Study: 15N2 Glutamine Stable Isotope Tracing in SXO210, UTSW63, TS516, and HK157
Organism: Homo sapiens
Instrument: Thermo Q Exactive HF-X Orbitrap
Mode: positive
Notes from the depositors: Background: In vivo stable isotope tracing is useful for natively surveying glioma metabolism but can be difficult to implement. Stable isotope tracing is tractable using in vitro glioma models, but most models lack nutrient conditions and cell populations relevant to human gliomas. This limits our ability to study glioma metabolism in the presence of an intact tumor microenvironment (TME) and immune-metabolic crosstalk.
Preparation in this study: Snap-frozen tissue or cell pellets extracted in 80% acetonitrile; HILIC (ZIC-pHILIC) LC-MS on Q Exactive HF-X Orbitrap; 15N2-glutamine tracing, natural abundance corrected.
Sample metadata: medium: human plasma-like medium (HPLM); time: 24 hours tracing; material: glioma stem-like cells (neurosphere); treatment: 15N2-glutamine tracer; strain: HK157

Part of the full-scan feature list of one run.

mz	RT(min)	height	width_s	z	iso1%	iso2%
337.966	7.18	4.4e4	9	-	-	-
280.007	7.20	3.6e5	9	-	-	-
199.085	7.20	3.5e5	8	-	-	-
264.034	7.20	3.0e5	8	-	-	-
72.081	7.20	1.6e5	8	-	-	-
315.984	7.20	1.3e5	10	-	-	-
136.021	7.20	9.8e4	22	-	-	-
97.039	7.20	9.0e4	7	-	-	-
355.068	7.20	6.9e4	26	-	-	-
94.045	7.20	6.8e4	7	-	-	-
407.122	7.20	6.8e4	8	-	-	-
204.044	7.20	6.5e4	10	-	-	-
208.117	7.20	5.3e4	17	-	-	-
321.992	7.20	5.0e4	9	-	-	-
124.039	7.20	4.7e4	9	-	-	-
130.050	7.20	4.6e4	10	-	-	-
77.578	7.20	3.5e4	6	-	-	-
269.017	7.22	3.3e5	10	1	15	-
461.114	7.22	3.1e5	6	-	-	-
455.107	7.22	2.5e5	7	-	-	-
166.107	7.22	2.2e5	49	-	-	-
433.125	7.22	2.0e5	5	-	-	-
408.118	7.22	1.8e5	8	-	-	-
455.135	7.22	1.7e5	5	-	-	-
253.044	7.22	1.7e5	14	-	-	-
224.834	7.22	1.6e5	9	-	-	-
258.133	7.22	1.5e5	7	-	-	-
410.134	7.22	1.5e5	3	-	-	-
84.044	7.22	1.1e5	48	-	-	-
431.084	7.22	1.0e5	20	-	-	-
198.821	7.22	9.9e4	7	-	-	-
786.162	7.22	9.0e4	8	-	-	-
197.360	7.22	8.8e4	7	-	-	-
298.047	7.22	8.3e4	7	-	-	-
343.003	7.22	8.2e4	7	-	-	-
300.859	7.22	7.3e4	7	-	-	-
424.092	7.22	6.9e4	8	-	-	-
269.127	7.22	6.7e4	10	-	-	-
72.081	7.22	6.4e4	10	-	-	-
215.175	7.22	6.3e4	8	-	-	-
385.127	7.22	6.3e4	8	-	-	-
385.152	7.22	5.9e4	16	-	-	-
270.147	7.22	5.8e4	10	-	-	-
321.021	7.22	5.3e4	8	-	-	-
103.086	7.22	4.4e4	9	-	-	-
77.623	7.22	4.3e4	6	-	-	-
139.111	7.22	3.7e4	13	-	-	-
102.055	7.22	3.5e4	27	-	-	-
271.142	7.24	3.3e5	8	-	-	-
477.088	7.24	2.5e5	6	-	-	-
224.832	7.24	2.5e5	6	-	-	-
274.000	7.24	2.1e5	9	-	-	-
295.981	7.24	1.8e5	9	-	-	-
300.011	7.24	1.3e5	7	-	-	-
261.096	7.24	1.3e5	9	-	-	-
221.041	7.24	1.2e5	7	-	-	-
314.021	7.24	1.0e5	7	-	-	-
248.058	7.24	9.1e4	9	-	-	-
160.107	7.24	8.4e4	14	-	-	-
188.092	7.24	6.6e4	19	-	-	-
101.109	7.24	6.2e4	6	-	-	-
432.116	7.24	5.9e4	7	-	-	-
74.060	7.24	5.0e4	23	-	-	-
123.084	7.24	4.7e4	23	-	-	-
180.086	7.24	4.6e4	9	-	-	-
77.635	7.24	4.3e4	8	-	-	-
213.098	7.25	1.1e5	13	-	-	-
430.101	7.25	6.3e4	8	-	-	-
373.943	7.25	6.2e4	8	-	-	-
290.109	7.25	5.3e4	12	-	-	-
336.003	7.25	4.8e4	9	-	-	-
278.029	7.27	5.5e4	10	-	-	-
223.080	7.29	3.4e4	7	-	-	-
157.108	7.29	2.5e4	7	-	-	-
114.892	7.31	9.8e4	17	-	-	-
322.909	7.31	4.4e4	7	-	-	-
261.144	7.31	3.7e4	7	-	-	-
398.838	7.31	2.7e4	7	-	-	-
213.159	7.31	2.6e4	7	-	-	-
203.052	7.33	5.8e4	8	-	-	-
320.872	7.33	5.2e4	9	-	-	-
210.078	7.33	2.9e4	7	-	-	-
156.113	7.33	2.3e4	5	-	-	-
202.037	7.35	2.0e5	7	-	-	-
155.080	7.35	9.1e4	8	-	-	-
147.022	7.35	6.1e4	8	-	-	-
422.958	7.35	4.1e4	8	-	-	-
244.932	7.35	3.2e4	7	-	-	-
80.948	7.37	4.4e5	9	-	-	-
133.982	7.37	1.2e5	12	-	-	-
119.104	7.37	9.2e4	8	-	-	-
149.956	7.37	7.7e4	13	-	-	-
338.883	7.37	7.6e4	7	-	-	-
406.984	7.37	5.3e4	7	-	-	-
224.019	7.37	4.0e4	5	-	-	-
251.030	7.37	3.9e4	6	-	-	-
260.906	7.37	3.6e4	7	-	-	-
465.142	7.37	3.5e4	8	-	-	-
518.899	7.37	2.7e4	5	-	-	-
90.055	7.39	4.4e5	3	-	-	-
396.841	7.39	4.5e4	8	-	-	-
300.076	7.39	3.7e4	3	-	-	-
157.077	7.39	3.4e4	9	-	-	-
332.146	7.39	3.1e4	5	-	-	-
392.870	7.39	2.9e4	5	-	-	-
442.857	7.39	2.4e4	6	-	-	-
82.945	7.41	1.5e5	12	-	-	-
98.919	7.41	1.4e5	13	-	-	-
329.007	7.41	5.7e4	5	-	-	-
210.053	7.43	9.6e4	3	-	-	-
338.050	7.45	1.3e5	3	-	-	-
262.128	7.47	3.7e5	8	-	-	-
313.142	7.49	2.6e5	15	-	-	-
115.050	7.49	1.9e5	8	-	-	-
221.017	7.49	1.5e5	5	-	-	-
384.064	7.49	1.5e5	7	-	-	-
400.038	7.49	1.4e5	5	-	-	-
77.578	7.49	1.3e5	15	-	-	-
131.679	7.51	4.2e5	10	-	-	-
132.476	7.51	3.9e5	8	-	-	-
433.142	7.51	3.4e5	6	-	-	-
464.142	7.51	2.1e5	15	-	-	-
300.859	7.51	2.1e5	10	-	-	-
152.022	7.51	1.9e5	10	-	-	-
137.132	7.51	1.5e5	16	-	-	-
430.087	7.51	1.4e5	23	-	-	-
402.178	7.51	1.3e5	7	-	-	-
329.091	7.52	4.2e5	8	-	-	-
323.083	7.52	2.8e5	5	-	-	-
300.861	7.52	2.3e5	9	-	-	-
343.164	7.52	1.8e5	7	-	-	-
77.623	7.52	1.6e5	15	-	-	-
449.115	7.52	1.4e5	8	-	-	-
87.055	7.52	1.2e5	18	-	-	-
207.988	7.54	3.8e5	8	-	-	-
224.831	7.54	3.5e5	11	-	-	-
186.034	7.54	1.8e5	11	-	-	-
403.023	7.54	1.4e5	9	-	-	-
131.868	7.56	1.7e5	11	-	-	-
120.041	7.60	1.5e5	6	-	-	-
215.124	7.62	3.2e5	5	-	-	-
122.056	7.62	2.8e5	7	-	-	-
250.050	7.64	4.3e5	7	-	-	-
180.003	7.64	4.0e5	5	-	-	-
349.117	7.64	3.7e5	11	-	-	-
129.066	7.64	2.4e5	11	-	-	-
194.032	7.64	2.3e5	5	-	-	-
269.127	7.64	2.1e5	6	-	-	-
112.086	7.64	1.1e5	7	-	-	-
93.044	7.66	4.0e5	5	-	-	-
157.073	7.66	3.9e5	5	-	-	-
98.918	7.66	3.8e5	7	-	-	-
95.060	7.66	3.8e5	6	-	-	-
205.081	7.66	3.8e5	5	-	-	-
82.945	7.66	3.3e5	7	-	-	-
131.081	7.66	2.9e5	15	-	-	-
215.065	7.66	2.7e5	5	-	-	-
171.112	7.66	2.3e5	19	-	-	-
257.136	7.66	1.9e5	6	-	-	-
82.052	7.66	1.4e5	6	-	-	-
405.208	7.66	1.3e5	7	-	-	-
322.999	7.66	1.2e5	9	-	-	-
239.105	7.66	1.0e5	7	-	-	-
208.117	7.66	9.3e4	5	-	-	-
141.113	7.68	4.0e5	14	-	-	-
149.023	7.68	4.0e5	14	-	-	-
114.892	7.68	3.6e5	7	-	-	-
114.894	7.68	2.5e5	6	-	-	-
315.079	7.68	2.3e5	9	-	-	-
301.074	7.68	1.5e5	6	-	-	-
130.159	7.68	1.1e5	8	-	-	-
709.069	7.70	3.7e5	6	-	-	-
290.133	7.70	2.5e5	9	-	-	-
177.043	7.70	1.7e5	6	-	-	-
719.055	7.70	1.6e5	8	-	-	-
102.127	7.70	1.3e5	9	-	-	-
717.058	7.72	4.2e5	7	-	-	-
338.049	7.72	2.3e5	7	-	-	-
144.982	7.72	1.5e5	15	-	-	-
287.043	7.72	7.7e4	5	-	-	-
92.016	7.73	3.6e5	6	-	-	-
707.073	7.73	1.3e5	5	-	-	-
144.065	7.73	1.2e5	5	-	-	-
81.045	7.73	1.1e5	9	-	-	-
227.943	7.73	1.1e5	7	-	-	-
417.955	7.73	8.5e4	5	-	-	-
198.010	7.73	5.6e4	5	-	-	-
390.914	7.75	1.8e5	6	-	-	-
110.048	7.75	1.4e5	5	-	-	-
340.046	7.75	1.3e5	6	-	-	-
167.048	7.77	4.2e5	7	-	-	-
210.079	7.77	2.6e5	13	-	-	-
85.028	7.77	2.5e5	14	-	-	-
332.094	7.77	1.4e5	8	-	-	-
90.091	7.77	1.2e5	30	-	-	-
457.969	7.79	4.6e5	6	-	-	-
131.046	7.79	3.7e5	5	-	-	-
127.021	7.79	3.6e5	6	-	-	-
364.903	7.79	3.5e5	6	-	-	-
214.090	7.79	3.3e5	14	-	-	-
